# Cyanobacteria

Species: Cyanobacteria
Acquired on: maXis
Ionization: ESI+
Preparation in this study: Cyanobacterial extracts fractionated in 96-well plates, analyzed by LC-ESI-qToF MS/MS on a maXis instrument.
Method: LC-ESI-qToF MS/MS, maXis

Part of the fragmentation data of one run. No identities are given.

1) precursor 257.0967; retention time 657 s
120.990 615
133.087 845
187.057 645
189.082 615
199.965 753
239.149 722
255.132 430
255.161 999
255.188 645

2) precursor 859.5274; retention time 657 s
226.952 999
228.152 247
294.940 272
301.178 298
313.706 257
320.864 353
395.754 267
397.252 348
406.023 262
409.266 272
430.918 479
438.503 560
441.300 318
442.309 252
584.355 293
657.938 303
728.759 348
809.511 257

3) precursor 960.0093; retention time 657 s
158.966 97
318.720 64
323.210 67
362.915 73
439.516 54
447.909 58
466.836 54
480.514 999
481.518 166
509.929 54
522.601 155
523.599 233
524.612 87
542.927 58
776.368 63
797.511 65
805.383 74
856.803 69

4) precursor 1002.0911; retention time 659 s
158.962 70
219.042 45
226.953 191
337.201 50
362.931 97
441.306 54
456.826 70
522.597 999
523.599 556
524.601 100
562.519 55
574.524 48
583.984 49
634.867 59
702.857 85
739.792 47
838.838 75
900.348 47

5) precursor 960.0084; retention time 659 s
123.039 68
206.122 72
226.950 206
240.866 65
265.307 69
265.962 68
269.955 60
362.925 64
441.304 68
455.310 76
480.511 999
481.516 367
482.522 157
494.563 136
522.592 106
523.597 131
524.597 78
890.646 62

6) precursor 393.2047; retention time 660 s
158.969 91
164.071 55
201.078 35
226.948 83
276.859 38
322.866 36
327.200 38
391.150 52
391.198 44
393.208 999

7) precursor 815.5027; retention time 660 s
226.951 265
291.241 93
293.187 93
337.113 111
338.178 97
362.929 146
383.196 109
404.824 101
430.906 136
455.325 160
509.933 97
540.881 93
541.379 101
546.629 109
548.972 99
708.993 128
812.489 93
815.510 999

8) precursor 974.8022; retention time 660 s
158.963 138
192.168 59
226.949 242
265.962 73
297.243 56
302.235 56
362.927 199
430.912 183
441.283 95
494.566 999
495.564 521
498.894 71
523.607 95
566.899 67
838.837 101
906.808 111
971.314 59
971.569 56

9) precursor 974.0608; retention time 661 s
129.983 78
158.965 68
200.962 69
226.952 505
227.953 78
362.926 308
430.915 155
481.518 79
494.566 999
495.567 553
496.579 135
566.888 135
702.870 112
770.851 74
771.843 77
836.781 57
905.574 63
906.803 76

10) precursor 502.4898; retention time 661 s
158.966 71
175.018 46
184.885 91
227.954 58
232.975 40
265.957 55
276.157 43
277.124 40
295.978 34
298.675 35
353.227 36
368.350 36
411.842 42
437.237 130
438.223 42
496.303 35
500.524 95
502.497 999

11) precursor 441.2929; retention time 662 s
144.076 68
158.963 88
226.951 50
261.149 64
265.964 67
271.153 62
287.314 58
310.948 67
325.173 58
337.004 51
347.171 59
391.196 58
438.237 165
438.504 741
438.798 58
439.236 101
439.506 531
441.296 999

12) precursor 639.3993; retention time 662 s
115.079 613
142.057 624
158.965 670
163.121 783
226.953 999
271.167 522
342.849 500
362.926 828
401.936 636
404.922 545
413.267 670
431.933 624
485.896 613
492.318 511
569.314 772
570.298 511
621.397 511
637.399 522

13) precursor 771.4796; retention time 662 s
129.989 85
158.962 234
196.111 74
226.953 437
325.066 77
337.209 85
362.927 165
405.918 74
430.915 528
498.898 329
504.823 83
566.888 205
577.385 77
634.872 78
664.951 78
702.685 91
702.872 88
771.489 999

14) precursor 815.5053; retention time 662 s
135.073 67
158.963 91
226.950 316
243.938 77
265.960 95
311.928 82
320.865 122
395.322 65
398.220 80
451.398 137
452.383 70
473.785 63
498.813 67
522.593 63
570.794 67
599.905 80
813.133 81
815.506 999

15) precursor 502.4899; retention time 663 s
129.987 19
158.961 12
226.950 34
227.953 16
294.941 13
295.191 12
301.167 14
311.197 12
320.866 29
362.920 13
388.854 16
437.234 27
458.949 15
475.349 12
499.228 12
500.231 12
500.310 18
502.496 999

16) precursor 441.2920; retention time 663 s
104.047 87
242.301 64
265.970 74
275.106 65
315.155 65
341.188 65
372.234 76
425.709 67
433.510 67
437.241 70
438.247 143
438.502 611
439.147 92
439.241 87
439.448 113
439.464 112
439.505 801
441.294 999

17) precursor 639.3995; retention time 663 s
148.153 65
158.964 111
186.089 75
199.093 66
228.954 67
265.966 65
358.260 76
371.870 73
437.168 66
550.829 70
569.312 141
570.319 90
574.525 72
622.711 69
631.443 66
636.454 63
637.366 65
639.404 999

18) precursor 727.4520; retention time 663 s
226.952 113
247.123 50
252.875 80
252.904 71
304.259 56
320.864 50
325.069 63
406.933 73
455.292 56
572.578 60
605.063 65
640.422 55
650.429 59
685.436 122
685.481 51
702.299 63
725.444 70
727.462 999

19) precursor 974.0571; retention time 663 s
158.964 89
226.951 459
265.961 89
316.117 64
362.927 156
430.911 98
480.517 138
482.516 72
491.306 62
494.386 62
494.563 999
495.568 554
496.568 73
566.886 71
664.452 62
702.860 101
772.844 61
838.833 148

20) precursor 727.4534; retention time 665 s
122.100 79
226.952 268
252.878 98
301.181 63
344.188 62
430.916 73
456.833 99
524.815 165
540.883 96
592.820 148
657.364 76
660.794 80
685.421 99
686.447 75
704.970 73
724.685 75
724.872 76
727.459 999

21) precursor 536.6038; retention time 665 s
226.952 155
265.964 231
284.294 110
401.956 98
455.186 96
465.975 92
473.723 92
478.265 94
492.441 114
492.550 138
494.524 128
508.936 94
533.452 110
533.778 100
534.422 128
534.596 138
534.838 88
536.610 999

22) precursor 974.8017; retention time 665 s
129.992 72
175.957 72
226.952 216
227.953 145
265.965 74
362.924 209
401.938 122
430.910 197
441.296 93
480.505 135
494.564 999
495.566 485
497.579 82
566.881 94
770.861 111
809.878 81
838.851 178
971.642 74

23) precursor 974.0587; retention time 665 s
226.949 358
265.964 123
294.937 94
362.925 155
430.911 122
441.292 51
480.515 104
481.509 60
494.564 999
495.571 420
496.571 101
566.889 67
673.915 64
702.873 77
771.851 48
838.844 65
865.797 53
903.536 47

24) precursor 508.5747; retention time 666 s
199.093 43
210.121 53
232.285 63
237.164 43
256.298 45
265.964 52
268.291 44
319.161 43
437.237 71
438.238 45
441.295 139
442.324 46
469.331 73
470.334 70
505.221 50
505.510 51
506.442 49
508.580 999

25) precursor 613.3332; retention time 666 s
108.081 328
122.093 457
136.116 364
147.080 364
175.074 328
209.050 342
217.102 371
281.055 514
283.324 414
311.924 342
355.065 999
409.088 314
535.721 328
610.186 678
610.572 385
611.184 542
611.341 664
611.404 335

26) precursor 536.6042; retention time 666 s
158.964 101
165.013 97
226.949 105
265.961 97
266.968 136
268.297 99
271.317 144
284.294 153
469.325 121
492.541 121
494.524 149
495.523 114
510.379 94
533.530 99
533.841 99
534.348 97
534.570 121
536.605 999

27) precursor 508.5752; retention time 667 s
184.888 23
200.996 24
202.988 24
215.092 22
243.940 25
304.973 33
318.141 24
437.231 33
441.294 33
462.935 25
464.522 27
465.559 24
469.332 46
470.328 31
480.519 26
505.167 24
506.538 24
508.582 999

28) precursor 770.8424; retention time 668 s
122.098 181
226.951 999
227.952 274
247.822 172
256.169 185
362.928 782
385.257 191
430.913 496
482.517 239
498.897 283
566.885 614
605.887 229
634.873 401
635.875 197
657.381 175
702.864 213
767.527 191
770.840 194

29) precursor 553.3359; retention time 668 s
107.074 87
129.990 93
156.076 92
226.950 88
241.212 100
269.304 85
350.874 88
410.248 93
482.259 90
497.278 530
498.283 447
499.283 114
516.515 100
550.305 92
550.627 208
550.676 114
551.355 999
551.611 180

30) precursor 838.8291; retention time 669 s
129.989 91
143.143 103
158.964 118
226.951 999
252.876 93
294.933 105
362.926 245
371.161 115
423.954 91
430.911 182
466.668 94
498.902 177
537.905 120
566.891 330
634.873 221
702.866 275
771.491 118
836.557 115

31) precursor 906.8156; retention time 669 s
184.893 105
186.121 115
226.952 999
265.955 97
362.925 460
368.359 101
430.907 216
444.914 95
494.569 310
498.904 164
522.605 111
634.873 370
635.893 142
702.862 150
770.862 183
838.835 179
903.565 232
904.562 154

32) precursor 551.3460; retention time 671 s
124.092 238
166.094 285
170.101 299
186.089 275
213.019 224
269.981 238
288.149 215
299.164 219
416.899 285
467.137 215
470.205 243
479.268 215
481.263 999
494.586 215
504.394 257
548.306 238
548.577 257
549.470 285

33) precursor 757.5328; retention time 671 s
129.990 104
158.964 174
200.951 106
217.114 113
226.954 113
264.149 113
265.962 117
267.850 149
312.009 100
379.276 137
556.757 137
566.884 104
671.769 102
691.436 129
725.137 117
754.831 125
755.451 356
757.543 999

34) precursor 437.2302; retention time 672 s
129.987 54
149.027 60
163.078 69
163.997 67
184.885 59
186.882 49
191.123 51
252.874 49
270.327 59
301.179 61
320.857 101
322.862 46
324.976 44
406.223 74
433.274 56
435.184 99
435.216 105
437.235 999

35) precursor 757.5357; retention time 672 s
158.964 134
197.972 92
217.152 80
226.917 108
226.951 146
265.958 108
282.052 78
339.112 77
362.927 89
420.886 77
421.883 97
566.864 82
634.874 87
686.795 78
755.153 80
755.453 296
755.810 125
757.541 999

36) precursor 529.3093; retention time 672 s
103.057 285
158.963 512
226.921 241
226.954 999
228.961 217
270.976 212
328.924 212
333.124 221
362.930 330
466.251 221
480.519 359
481.522 335
494.546 207
503.152 212
518.830 226
526.293 837
527.297 915
529.312 586

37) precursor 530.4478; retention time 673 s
144.075 25
163.124 28
224.892 21
226.951 185
227.963 25
256.960 31
328.996 25
352.890 23
362.928 43
363.178 37
441.186 24
463.320 23
484.300 26
486.154 25
497.307 31
527.439 32
528.550 53
530.453 999

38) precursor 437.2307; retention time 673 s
131.001 58
149.023 49
169.108 64
184.891 49
185.887 62
232.977 59
283.036 49
302.166 49
370.049 68
394.183 64
406.215 56
417.305 52
434.211 63
434.294 52
435.203 75
435.366 56
435.523 56
437.234 999

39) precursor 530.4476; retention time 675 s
159.967 16
215.165 17
226.952 186
227.951 15
256.958 22
292.959 15
294.937 19
362.933 24
363.930 15
406.789 18
417.228 18
430.920 15
455.310 16
496.318 16
527.294 21
527.373 20
528.541 34
530.453 999

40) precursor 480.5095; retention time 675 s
197.980 86
222.220 86
226.255 127
228.269 81
254.284 364
256.261 302
258.277 83
268.289 81
345.238 83
370.651 86
413.217 132
434.215 113
441.296 149
442.306 120
452.842 95
465.514 133
477.276 81
480.514 999

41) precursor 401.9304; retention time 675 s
129.985 968
132.079 362
133.087 323
150.089 700
151.099 338
200.100 488
219.272 425
265.062 385
265.965 936
298.163 472
300.349 409
337.242 354
360.283 354
399.218 645
399.266 315
399.300 700
399.711 378
400.278 999

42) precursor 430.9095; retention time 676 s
158.963 181
184.889 36
221.977 37
226.952 999
228.962 40
252.874 35
265.965 59
294.940 41
320.859 36
427.119 31
428.234 34
428.351 36
429.164 62
429.235 46
429.275 67
429.320 120

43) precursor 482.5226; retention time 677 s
155.068 59
165.077 63
171.060 57
186.882 67
226.252 68
229.271 68
236.989 62
254.289 109
256.288 65
258.277 95
270.160 75
399.201 56
441.298 308
442.306 138
464.518 72
468.768 67
480.514 657
482.527 999

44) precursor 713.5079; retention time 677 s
200.153 116
226.954 92
230.115 89
261.056 80
275.205 80
284.256 92
311.309 116
430.912 109
437.165 81
504.322 81
570.680 85
574.752 81
586.376 85
606.406 100
707.451 96
711.072 90
711.429 264
713.515 999

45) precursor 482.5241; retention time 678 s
168.146 43
243.956 42
254.239 37
254.285 81
255.284 50
256.263 37
282.316 54
283.334 41
339.367 36
441.296 169
442.306 54
443.292 41
464.517 82
465.524 57
474.787 37
480.252 36
480.511 198
482.530 999

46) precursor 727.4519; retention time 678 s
173.079 55
213.150 59
226.952 55
252.873 107
294.931 52
320.865 73
330.886 55
430.904 57
431.288 54
524.810 59
556.867 64
626.906 56
642.353 67
685.428 71
724.107 56
724.675 59
725.430 73
727.458 999

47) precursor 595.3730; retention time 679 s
155.072 89
184.892 90
226.950 148
282.327 142
294.937 150
298.039 70
320.859 80
338.339 71
346.793 80
388.850 141
430.915 94
443.769 70
492.540 109
525.292 113
526.291 97
558.561 70
571.822 74
595.381 999

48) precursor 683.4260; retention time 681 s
158.966 80
165.087 75
184.883 47
226.954 86
257.141 57
265.959 62
326.877 47
365.215 48
419.222 52
447.913 58
528.834 51
548.945 46
613.336 76
630.270 49
680.418 48
680.473 61
681.404 48
683.431 999

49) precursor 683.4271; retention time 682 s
150.122 60
158.972 52
222.149 52
227.956 53
311.289 62
320.856 59
329.195 56
344.222 56
360.034 55
362.921 67
429.086 77
495.262 55
498.899 63
559.063 67
613.341 59
627.380 56
628.891 66
683.434 999

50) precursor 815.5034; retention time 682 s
165.084 75
174.997 69
226.954 190
242.924 90
283.116 75
341.219 83
362.923 74
401.935 74
403.780 83
443.182 72
512.841 71
578.888 87
608.899 75
744.901 77
745.412 109
811.563 116
813.489 145
815.512 999

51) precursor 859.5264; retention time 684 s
158.960 519
187.122 415
212.984 357
216.926 383
226.949 999
231.086 331
265.959 402
294.938 584
382.932 409
441.295 804
453.291 363
498.905 642
520.328 331
577.356 350
641.265 376
660.851 337
733.969 376
857.529 447

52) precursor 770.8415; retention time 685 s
105.057 89
158.964 172
226.952 999
227.955 92
243.160 86
294.937 121
325.888 84
362.928 313
430.912 290
431.913 123
446.291 80
498.904 306
548.866 84
566.894 136
634.875 313
635.867 100
635.914 84
770.851 107

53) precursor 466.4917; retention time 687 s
226.950 154
242.247 174
256.268 145
265.963 180
286.304 112
304.840 106
319.314 101
362.927 110
444.529 117
448.491 112
463.277 273
463.304 253
463.352 150
463.780 255
464.299 174
464.515 106
464.792 123
466.498 999

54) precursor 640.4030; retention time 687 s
108.082 999
129.987 662
158.964 534
160.973 616
165.016 592
198.976 488
226.953 883
283.300 581
301.147 592
328.307 500
337.140 500
460.302 511
478.548 500
595.464 511
598.508 511
622.465 511
637.396 743
638.517 883

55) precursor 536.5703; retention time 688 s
111.039 30
226.954 71
265.965 73
268.309 29
270.316 42
271.318 26
284.296 127
284.333 43
285.301 57
299.095 32
354.364 34
362.926 32
401.941 41
404.905 27
489.315 27
501.912 26
533.260 48
536.578 999

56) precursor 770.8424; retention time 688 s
156.993 107
226.951 999
265.961 137
294.936 97
362.924 480
380.261 99
430.914 115
495.862 103
497.330 129
498.896 180
566.885 206
584.374 109
634.871 303
711.152 97
721.016 107
734.821 99
745.309 113
770.832 125

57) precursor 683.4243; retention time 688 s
183.093 693
204.141 653
207.212 626
226.950 999
227.956 586
230.113 586
269.180 573
285.852 573
313.223 573
352.319 800
420.825 586
437.157 640
479.974 693
500.940 800
529.319 733
616.569 600
617.365 693
681.439 600

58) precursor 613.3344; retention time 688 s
158.965 163
224.925 102
226.954 156
253.063 85
283.314 85
311.928 85
416.042 83
451.471 83
522.596 83
536.371 91
555.380 85
591.570 89
610.179 146
610.541 143
610.870 85
611.184 100
611.641 102
613.339 999

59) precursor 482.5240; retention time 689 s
111.917 7
129.992 10
254.284 48
255.282 8
258.283 13
309.125 7
310.346 9
413.257 9
441.298 30
442.293 19
450.232 8
451.817 7
464.521 16
465.518 8
480.250 8
480.513 19
480.544 15
482.530 999

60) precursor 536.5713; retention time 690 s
129.986 33
203.859 24
226.948 35
228.963 27
254.296 24
265.959 69
282.316 40
284.292 113
284.324 28
285.293 45
318.795 28
319.374 35
454.210 28
478.531 23
492.542 32
534.339 35
534.583 27
536.576 999

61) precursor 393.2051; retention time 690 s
101.082 38
135.113 42
138.060 38
158.964 158
197.977 41
226.952 100
237.112 39
242.837 36
309.895 42
389.173 36
390.376 34
391.146 109
391.213 35
391.247 70
391.366 36
393.210 999

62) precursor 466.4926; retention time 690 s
149.024 56
226.949 71
228.227 74
242.247 241
243.255 62
256.259 128
265.964 71
296.351 60
298.308 57
312.015 56
362.917 57
385.178 62
389.931 56
463.291 208
463.776 131
464.294 198
464.518 198
466.497 999

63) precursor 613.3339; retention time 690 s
158.971 153
170.150 71
201.038 82
203.055 73
209.046 77
270.976 80
283.324 82
302.083 79
334.189 90
449.151 76
471.227 71
529.208 74
610.645 73
610.869 73
611.317 77
611.471 120
611.651 76
613.340 999

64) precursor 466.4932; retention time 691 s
90.977 48
158.970 53
178.139 44
197.969 45
226.951 65
242.247 131
242.279 44
256.266 82
265.968 95
299.302 45
343.365 44
353.801 50
395.251 47
463.276 60
463.778 141
464.306 59
464.525 84
466.498 999

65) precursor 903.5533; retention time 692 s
158.961 170
216.929 92
226.951 999
311.299 99
362.928 186
430.912 380
441.308 122
482.532 160
483.523 115
484.532 96
498.905 94
524.667 96
566.893 160
634.878 309
658.678 96
702.867 127
770.848 181
903.561 779

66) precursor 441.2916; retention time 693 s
149.058 75
201.033 68
214.249 76
244.138 76
303.108 75
368.126 73
373.199 68
380.261 68
397.188 64
420.878 68
431.156 75
438.238 175
438.513 95
438.773 78
439.246 241
439.311 80
439.503 137
441.295 999

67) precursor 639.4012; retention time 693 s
158.964 139
259.127 69
261.117 65
287.152 68
300.964 67
311.298 62
352.834 64
357.128 75
370.168 62
485.795 67
513.278 68
569.315 107
572.988 61
623.427 65
626.393 62
636.708 65
637.362 111
639.404 999

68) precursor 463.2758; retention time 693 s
158.966 421
171.062 265
209.118 270
214.220 249
226.950 778
242.247 238
256.260 249
271.166 238
293.190 270
393.209 999
394.213 448
405.277 308
415.193 238
418.912 270
460.292 443
460.328 437
461.162 249
461.342 243

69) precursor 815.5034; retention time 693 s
200.971 93
226.951 265
231.216 88
256.905 88
298.026 90
320.881 88
321.205 100
324.958 87
359.263 85
362.927 180
365.949 93
498.897 104
506.358 100
634.428 97
712.819 85
794.529 87
813.525 123
815.513 999

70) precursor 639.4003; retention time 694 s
122.101 51
192.112 55
197.976 56
215.118 60
228.957 54
261.136 123
261.864 59
265.963 54
287.144 53
300.986 72
401.932 73
413.242 49
469.313 54
507.267 49
569.313 110
635.938 58
637.413 79
639.405 999

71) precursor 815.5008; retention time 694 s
158.963 125
200.951 63
226.952 184
269.974 64
270.983 63
310.046 79
323.152 69
401.938 82
430.910 106
477.169 74
509.946 66
522.604 66
530.711 95
557.407 111
610.918 85
753.502 83
813.564 85
815.510 999

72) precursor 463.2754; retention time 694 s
128.952 231
199.090 254
203.021 329
226.949 999
236.239 323
242.245 231
259.932 277
265.963 295
295.174 283
339.148 260
349.183 243
385.178 243
393.206 595
419.310 468
438.330 237
460.356 237
461.155 381
461.300 283

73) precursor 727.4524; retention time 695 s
113.062 73
199.099 85
218.915 87
252.875 111
254.115 101
320.864 130
349.217 73
430.925 125
456.848 75
495.830 81
505.838 75
570.366 81
685.440 200
686.430 166
707.774 75
724.734 73
725.157 75
727.462 999

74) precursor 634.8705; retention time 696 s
96.054 84
110.962 109
131.076 88
158.962 530
226.951 737
247.217 114
265.964 86
294.326 84
362.925 999
369.043 86
401.932 97
430.914 543
465.533 90
498.902 127
566.893 88
569.315 319
595.491 112
632.365 88
